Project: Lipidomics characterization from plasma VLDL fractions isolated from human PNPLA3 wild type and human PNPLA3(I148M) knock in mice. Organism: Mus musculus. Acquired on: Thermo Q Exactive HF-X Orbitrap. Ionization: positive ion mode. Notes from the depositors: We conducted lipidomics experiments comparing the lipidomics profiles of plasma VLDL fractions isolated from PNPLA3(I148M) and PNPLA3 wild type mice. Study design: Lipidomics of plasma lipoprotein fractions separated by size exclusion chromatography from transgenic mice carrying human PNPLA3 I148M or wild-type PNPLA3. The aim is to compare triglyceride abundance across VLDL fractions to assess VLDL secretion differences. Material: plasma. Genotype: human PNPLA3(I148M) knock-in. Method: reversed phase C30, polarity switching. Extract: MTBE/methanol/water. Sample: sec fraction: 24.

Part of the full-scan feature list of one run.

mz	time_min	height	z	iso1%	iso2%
791.6900	14.31	1.3e5	-	-	-
277.2021	14.31	1.3e5	-	-	-
202.8965	14.32	4.9e5	-	-	-
759.6731	14.32	4.4e5	-	-	-
757.6222	14.32	4.3e5	1	45	-
424.7776	14.32	3.1e5	-	-	-
743.6782	14.32	2.6e5	-	-	-
785.6883	14.32	2.2e5	-	-	-
221.1760	14.32	2.0e5	-	-	-
265.0908	14.32	2.0e5	-	-	-
265.1658	14.32	1.8e5	-	-	-
794.6067	14.32	1.6e5	-	-	-
323.1826	14.32	1.6e5	-	-	-
297.1671	14.32	1.6e5	-	-	-
302.2335	14.32	1.4e5	-	-	-
765.7195	14.32	1.3e5	-	-	-
202.6518	14.34	6.6e5	-	-	-
202.9026	14.34	3.6e5	-	-	-
559.5178	14.34	2.8e5	-	-	-
821.5925	14.34	2.2e5	2	110	-
726.4627	14.34	1.9e5	-	-	-
894.5529	14.34	1.8e5	-	-	-
875.7559	14.34	1.6e5	-	-	-
537.5359	14.35	4.3e5	-	-	-
477.4784	14.35	3.1e5	-	-	-
279.1815	14.35	2.0e5	-	-	-
476.3071	14.35	1.9e5	-	-	-
244.1405	14.35	1.8e5	-	-	-
430.3645	14.35	1.7e5	-	-	-
859.7622	14.35	1.7e5	-	-	-
900.5712	14.35	1.5e5	-	-	-
770.6072	14.36	2.0e5	-	-	-
810.7413	14.36	1.7e5	-	-	-
550.5393	14.36	1.6e5	-	-	-
283.1874	14.36	1.4e5	-	-	-
717.6143	14.38	1.9e5	-	-	-
421.3520	14.38	1.4e5	-	-	-
240.1899	14.38	1.3e5	-	-	-
283.2128	14.38	1.3e5	-	-	-
343.1541	14.39	2.2e5	-	-	-
255.1064	14.39	1.6e5	-	-	-
538.5393	14.41	2.0e5	-	-	-
637.6251	14.41	1.6e5	-	-	-
290.2338	14.41	1.4e5	-	-	-
1112.9665	14.42	2.5e5	-	-	-
718.5382	14.42	1.3e5	-	-	-
1044.9449	14.44	5.5e5	-	-	-
809.6538	14.44	3.8e5	-	-	-
1098.9759	14.44	2.0e5	-	-	-
313.1620	14.44	1.7e5	-	-	-
546.2856	14.44	1.7e5	-	-	-
667.6627	14.44	1.6e5	-	-	-
343.2241	14.44	1.2e5	-	-	-
246.2143	14.45	1.9e5	-	-	-
245.9711	14.45	1.8e5	-	-	-
274.2015	14.45	1.5e5	-	-	-
457.2774	14.45	1.4e5	-	-	-
308.2432	14.45	1.3e5	-	-	-
293.2699	14.45	1.2e5	-	-	-
1067.9446	14.48	5.2e5	-	-	-
1069.9452	14.48	5.2e5	1	43	-
981.8611	14.48	5.1e5	1	69	-
245.9633	14.48	2.9e5	2	45	-
1096.9714	14.48	2.8e5	1	95	-
224.9237	14.48	2.0e5	-	-	-
1053.9281	14.48	2.0e5	1	70	-
265.0035	14.48	1.9e5	-	-	-
251.4589	14.48	1.9e5	-	-	-
1085.9607	14.48	1.7e5	-	-	-
295.2129	14.48	1.6e5	-	-	-
251.7099	14.48	1.4e5	-	-	-
1158.0123	14.50	5.2e5	1	75	32
1048.9757	14.50	2.8e5	1	58	-
1113.9688	14.50	2.7e5	-	-	-
719.6507	14.50	2.0e5	-	-	-
665.5998	14.50	2.0e5	-	-	-
224.9263	14.50	1.9e5	-	-	-
1045.9489	14.50	1.9e5	-	-	-
392.2877	14.50	1.6e5	-	-	-
246.2218	14.50	1.4e5	-	-	-
291.2536	14.50	1.4e5	-	-	-
246.1208	14.50	1.3e5	-	-	-
578.5707	14.50	1.3e5	-	-	-
1007.9440	14.51	4.9e5	1	75	-
998.8870	14.51	3.5e5	1	63	-
961.8913	14.51	2.9e5	-	-	-
1047.9752	14.51	2.4e5	-	-	-
1022.9617	14.51	2.4e5	1	97	-
512.3015	14.51	1.8e5	-	-	-
497.4248	14.51	1.7e5	-	-	-
425.2870	14.51	1.3e5	-	-	-
275.1172	14.52	1.5e5	-	-	-
809.0848	14.54	2.5e5	-	-	-
585.4772	14.54	2.0e5	-	-	-
1138.0442	14.54	1.9e5	-	-	-
306.0310	14.54	1.7e5	-	-	-
313.1168	14.54	1.6e5	-	-	-
745.6933	14.54	1.5e5	-	-	-
1051.9717	14.55	3.8e5	1	77	-
876.5712	14.55	2.2e5	-	-	-
409.2550	14.55	2.1e5	-	-	-
786.2040	14.55	1.9e5	2	137	-
870.5536	14.55	1.9e5	-	-	-
962.8952	14.55	1.8e5	-	-	-
309.1306	14.55	1.8e5	-	-	-
1021.9604	14.55	1.6e5	-	-	-
679.6354	14.55	1.4e5	-	-	-
797.5907	14.57	2.5e5	2	106	-
281.1723	14.57	1.5e5	-	-	-
226.1297	14.57	1.5e5	-	-	-
506.5131	14.57	1.4e5	-	-	-
736.6417	14.57	1.4e5	-	-	-
214.1802	14.57	1.3e5	-	-	-
786.6711	14.58	5.2e5	1	55	-
381.1496	14.58	1.8e5	-	-	-
421.3521	14.58	1.6e5	-	-	-
408.3324	14.58	1.6e5	-	-	-
824.5562	14.58	1.6e5	-	-	-
786.1850	14.58	1.3e5	-	-	-
787.5190	14.60	4.0e5	-	-	-
814.7157	14.60	2.0e5	-	-	-
268.1022	14.60	1.5e5	-	-	-
369.3492	14.60	1.3e5	-	-	-
944.5580	14.60	1.3e5	-	-	-
739.5717	14.61	3.6e5	-	-	-
412.7777	14.61	2.9e5	-	-	-
770.6907	14.61	2.0e5	-	-	-
875.7565	14.61	2.0e5	-	-	-
522.5080	14.61	1.7e5	-	-	-
420.3321	14.61	1.4e5	-	-	-
830.7098	14.61	1.4e5	-	-	-
595.5237	14.61	1.3e5	-	-	-
218.1081	14.61	1.3e5	-	-	-
743.6777	14.63	2.1e5	-	-	-
339.1776	14.63	2.0e5	-	-	-
452.3584	14.63	1.4e5	-	-	-
726.6117	14.63	1.4e5	-	-	-
282.1175	14.66	1.6e5	-	-	-
761.6766	14.66	1.6e5	-	-	-
210.1601	14.66	1.5e5	-	-	-
302.2339	14.66	1.3e5	-	-	-
275.2774	14.66	1.3e5	-	-	-
647.5593	14.69	4.5e5	1	42	-
560.5249	14.69	2.3e5	-	-	-
542.4271	14.69	1.5e5	-	-	-
365.1926	14.69	1.4e5	-	-	-
295.2242	14.69	1.3e5	-	-	-
818.6067	14.72	3.5e5	1	53	-
625.5777	14.72	1.4e5	-	-	-
302.3052	14.72	1.4e5	-	-	-
684.5570	14.73	2.2e5	1	57	-
703.5408	14.73	1.6e5	-	-	-
222.1349	14.73	1.3e5	-	-	-
323.2191	14.74	1.8e5	-	-	-
550.5395	14.74	1.7e5	-	-	-
452.3586	14.76	1.4e5	-	-	-
848.6177	14.84	4.2e5	1	75	-
797.6251	14.85	1.7e5	-	-	-
748.5859	14.85	1.5e5	-	-	-
366.1396	14.85	1.3e5	-	-	-
258.1563	14.88	1.3e5	-	-	-
796.6220	14.89	2.8e5	-	-	-
226.0121	14.89	2.0e5	-	-	-
825.6208	14.89	1.3e5	-	-	-
718.5759	14.91	1.9e5	-	-	-
532.5304	14.92	1.6e5	-	-	-
822.6362	14.94	2.0e5	-	-	-
339.2141	14.95	1.3e5	-	-	-
393.3344	14.97	1.5e5	-	-	-
243.0195	14.97	1.3e5	-	-	-
453.3982	14.97	1.3e5	-	-	-
745.6224	14.97	1.3e5	-	-	-
744.5910	14.98	1.8e5	-	-	-
207.0855	14.98	1.5e5	-	-	-
323.1456	14.98	1.4e5	-	-	-
785.2341	15.00	4.2e5	1	73	56
811.2494	15.00	1.4e5	-	-	-
723.5149	15.00	1.3e5	-	-	-
585.4776	15.04	1.3e5	-	-	-
820.6236	15.09	5.0e5	1	55	-
203.1503	15.10	1.6e5	-	-	-
251.2231	15.10	1.4e5	-	-	-
369.3506	15.10	1.3e5	-	-	-
338.2176	15.13	1.4e5	-	-	-
476.3070	15.13	1.3e5	-	-	-
323.1827	15.15	1.5e5	-	-	-
210.1603	15.15	1.4e5	-	-	-
256.1908	15.16	1.3e5	-	-	-
720.5906	15.17	6.8e5	-	-	-
747.6097	15.17	6.0e5	1	26	-
660.5570	15.17	2.3e5	-	-	-
794.6070	15.17	2.2e5	1	61	-
255.1450	15.19	1.5e5	-	-	-
295.2244	15.25	1.4e5	-	-	-
772.6223	15.25	1.4e5	-	-	-
356.9095	15.30	1.4e5	-	-	-
241.2023	15.34	3.3e5	-	-	-
245.1721	15.34	1.8e5	-	-	-
335.2191	15.34	1.3e5	-	-	-
226.1744	15.36	5.5e5	-	-	-
497.4248	15.36	1.6e5	-	-	-
372.2804	15.36	1.3e5	-	-	-
1011.9075	15.39	1.4e5	-	-	-
381.3405	15.39	1.4e5	-	-	-
665.6000	15.40	1.3e5	-	-	-
279.1815	15.45	1.6e5	-	-	-
267.1931	15.45	1.4e5	-	-	-
838.6330	15.46	5.0e5	1	48	-
782.5702	15.46	1.4e5	-	-	-
275.1172	15.52	1.6e5	-	-	-
214.1802	15.52	1.3e5	-	-	-
796.6224	15.54	6.6e5	1	54	16
610.5410	15.54	1.3e5	-	-	-
641.5118	15.55	1.6e5	-	-	-
405.1257	15.57	1.7e5	-	-	-
428.3889	15.57	1.3e5	-	-	-
636.5570	15.58	5.4e5	1	41	-
356.2854	15.58	1.4e5	-	-	-
1011.9077	15.60	2.6e5	1	71	47
1033.8895	15.61	2.3e5	1	80	-
307.2491	15.66	1.3e5	-	-	-
862.6330	15.67	3.1e5	-	-	-
573.9008	15.67	2.9e5	-	-	-
293.2088	15.69	1.4e5	-	-	-
728.5602	15.71	2.1e5	-	-	-
863.6367	15.72	1.5e5	-	-	-
209.1649	15.72	1.3e5	-	-	-
772.6223	15.74	5.3e5	1	54	-
642.6020	15.74	1.8e5	-	-	-
658.6254	15.75	4.6e5	1	57	-
621.6299	15.75	1.9e5	-	-	-
730.6618	15.75	1.5e5	-	-	-
605.5988	15.75	1.5e5	-	-	-
663.5807	15.76	6.2e5	1	52	-
641.5983	15.78	4.1e5	-	-	-
393.3350	15.78	1.5e5	-	-	-
732.5479	15.78	1.5e5	-	-	-
643.6106	15.79	1.9e5	-	-	-
240.1900	15.79	1.3e5	-	-	-
338.2175	15.79	1.3e5	-	-	-
826.6331	15.82	1.6e5	-	-	-
632.5828	15.82	1.6e5	-	-	-
331.2093	15.82	1.3e5	-	-	-
833.6513	15.86	1.9e5	-	-	-
770.6908	15.86	1.6e5	-	-	-
268.1021	15.86	1.4e5	-	-	-
689.6443	15.86	1.4e5	-	-	-
215.1756	15.86	1.4e5	-	-	-
541.4513	15.87	1.5e5	-	-	-
726.6108	15.88	1.5e5	-	-	-
725.6885	15.88	1.5e5	-	-	-
637.6250	15.88	1.3e5	-	-	-
264.1811	15.88	1.3e5	-	-	-
723.5216	15.88	1.3e5	-	-	-
346.3331	15.90	3.4e5	-	-	-
570.5475	15.90	2.9e5	-	-	-
299.2581	15.90	2.9e5	-	-	-
747.5237	15.90	1.6e5	-	-	-
414.2700	15.90	1.4e5	-	-	-
786.6879	15.91	2.0e5	-	-	-
759.6739	15.91	1.9e5	-	-	-
265.0908	15.91	1.6e5	-	-	-
626.5141	15.91	1.5e5	-	-	-
293.2700	15.91	1.4e5	-	-	-
743.6784	15.91	1.3e5	-	-	-
740.5788	15.93	1.5e5	-	-	-
295.2128	15.93	1.3e5	-	-	-
730.5752	15.96	4.0e5	1	48	-
578.6603	15.99	1.9e5	-	-	-
244.1405	16.00	1.6e5	-	-	-
309.1673	16.00	1.5e5	-	-	-
840.6437	16.02	1.4e5	-	-	-
751.6335	16.02	1.3e5	-	-	-
716.5528	16.06	1.6e5	-	-	-
372.2804	16.06	1.4e5	-	-	-
506.5132	16.09	1.9e5	-	-	-
288.9219	16.12	2.6e5	-	-	-
859.2524	16.15	5.3e5	1	78	65
587.5497	16.15	4.6e5	-	-	-
885.2685	16.15	2.7e5	1	80	70
903.2785	16.15	1.7e5	1	81	-
256.0869	16.15	1.6e5	-	-	-
565.5673	16.17	5.8e5	1	44	-
321.2645	16.17	1.5e5	-	-	-
240.1810	16.17	1.4e5	-	-	-
723.5142	16.17	1.3e5	-	-	-
512.3015	16.18	1.7e5	-	-	-
679.6354	16.18	1.6e5	-	-	-
815.6363	16.23	5.1e5	1	30	-
535.5025	16.23	2.2e5	-	-	-
293.2088	16.23	1.5e5	-	-	-
665.5999	16.23	1.5e5	-	-	-
405.1258	16.25	1.6e5	-	-	-
275.1174	16.25	1.4e5	-	-	-
311.2559	16.28	1.7e5	-	-	-
703.5406	16.30	1.4e5	-	-	-
214.0500	16.31	2.1e5	-	-	-
425.2874	16.31	1.9e5	-	-	-
307.2491	16.36	1.8e5	-	-	-
294.9390	16.36	1.4e5	-	-	-
224.1502	16.40	2.0e5	-	-	-
846.6383	16.40	1.5e5	-	-	-
726.6118	16.40	1.4e5	-	-	-
369.3507	16.43	1.8e5	-	-	-
593.5125	16.43	1.6e5	-	-	-
240.1900	16.43	1.3e5	-	-	-
588.5568	16.45	3.0e5	1	40	-
209.1649	16.45	1.3e5	-	-	-
790.5893	16.45	1.3e5	-	-	-
505.5097	16.46	4.4e5	-	-	-
506.4725	16.46	3.3e5	-	-	-
356.2854	16.46	1.6e5	-	-	-
393.3342	16.46	1.3e5	-	-	-
293.2088	16.49	1.4e5	-	-	-
496.3851	16.49	1.3e5	-	-	-
272.9698	16.49	1.3e5	-	-	-
222.1349	16.50	1.4e5	-	-	-
452.3584	16.50	1.4e5	-	-	-
295.2130	16.50	1.3e5	-	-	-
802.6329	16.53	2.6e5	1	57	-
340.3324	16.53	1.4e5	-	-	-
216.1457	16.53	1.3e5	-	-	-
637.6250	16.55	1.6e5	-	-	-
774.6576	16.56	2.5e5	-	-	-
257.1724	16.56	1.7e5	-	-	-
228.1457	16.56	1.5e5	-	-	-
297.2035	16.58	1.6e5	-	-	-
1000.9020	16.58	1.5e5	-	-	-
229.1047	16.58	1.4e5	-	-	-
648.5724	16.59	3.6e5	1	55	-
773.6538	16.61	4.9e5	-	-	-
804.5923	16.61	3.9e5	1	44	-
610.5198	16.61	1.6e5	-	-	-
437.1935	16.61	1.3e5	-	-	-
240.1707	16.64	1.3e5	-	-	-
848.6549	16.65	2.0e5	-	-	-
255.1451	16.65	1.5e5	-	-	-
266.1476	16.65	1.4e5	-	-	-
782.6073	16.65	1.3e5	-	-	-
790.5898	16.67	1.3e5	-	-	-
638.5732	16.68	2.3e5	1	53	-
220.9347	16.68	1.3e5	-	-	-
219.0860	16.70	1.3e5	-	-	-
338.2176	16.71	1.3e5	-	-	-
240.1900	16.74	1.4e5	-	-	-
392.2880	16.79	1.4e5	-	-	-
806.6070	16.82	6.1e5	1	50	-
799.6698	16.82	4.1e5	1	65	-
268.1398	16.82	1.9e5	-	-	-
228.1456	16.83	1.3e5	-	-	-
774.6371	16.85	1.7e5	-	-	-
393.3339	16.86	1.5e5	-	-	-
295.2244	16.86	1.4e5	-	-	-
207.1493	16.86	1.3e5	-	-	-
302.2338	16.88	1.3e5	-	-	-
228.1169	16.88	1.2e5	-	-	-
780.5911	16.89	3.1e5	-	-	-
337.1380	16.89	1.7e5	-	-	-
266.1967	16.91	1.6e5	-	-	-
726.6114	16.91	1.5e5	-	-	-
339.2141	16.91	1.4e5	-	-	-
263.1867	16.91	1.3e5	-	-	-
759.6737	16.92	1.9e5	-	-	-
249.1463	16.94	1.4e5	-	-	-
977.2975	16.95	2.5e5	1	71	61
770.6907	16.95	1.9e5	-	-	-
256.0870	16.95	1.7e5	-	-	-
275.1171	16.95	1.7e5	-	-	-
323.1827	16.95	1.5e5	-	-	-
414.2699	16.95	1.4e5	-	-	-
366.1395	16.95	1.3e5	-	-	-
933.2715	16.97	3.7e5	1	86	92
959.2869	16.97	3.0e5	1	89	70
747.5235	16.98	1.9e5	-	-	-
751.6331	16.98	1.5e5	-	-	-
258.1562	16.98	1.4e5	-	-	-
203.4227	16.98	1.3e5	-	-	-
476.3068	16.98	1.3e5	-	-	-
824.6534	16.99	3.1e5	1	57	-
744.6738	16.99	2.1e5	-	-	-
203.4168	16.99	1.9e5	-	-	-
740.5784	16.99	1.5e5	-	-	-
333.2399	16.99	1.5e5	-	-	-
381.1496	16.99	1.4e5	-	-	-
240.1531	16.99	1.3e5	-	-	-
224.9193	16.99	1.3e5	-	-	-
311.1447	17.01	1.3e5	-	-	-
546.2856	17.03	1.5e5	-	-	-
221.1012	17.03	1.4e5	-	-	-
243.0195	17.03	1.3e5	-	-	-
816.6488	17.06	3.4e5	-	-	-
370.3550	17.07	1.7e5	-	-	-
728.6786	17.07	1.7e5	-	-	-
552.4781	17.08	4.6e5	1	37	-
713.6653	17.08	3.1e5	-	-	-
729.6891	17.08	2.8e5	1	69	-
558.4886	17.08	2.3e5	-	-	-
754.6954	17.08	1.7e5	-	-	-
939.8503	17.10	4.0e5	1	70	-
563.4442	17.10	2.2e5	-	-	-
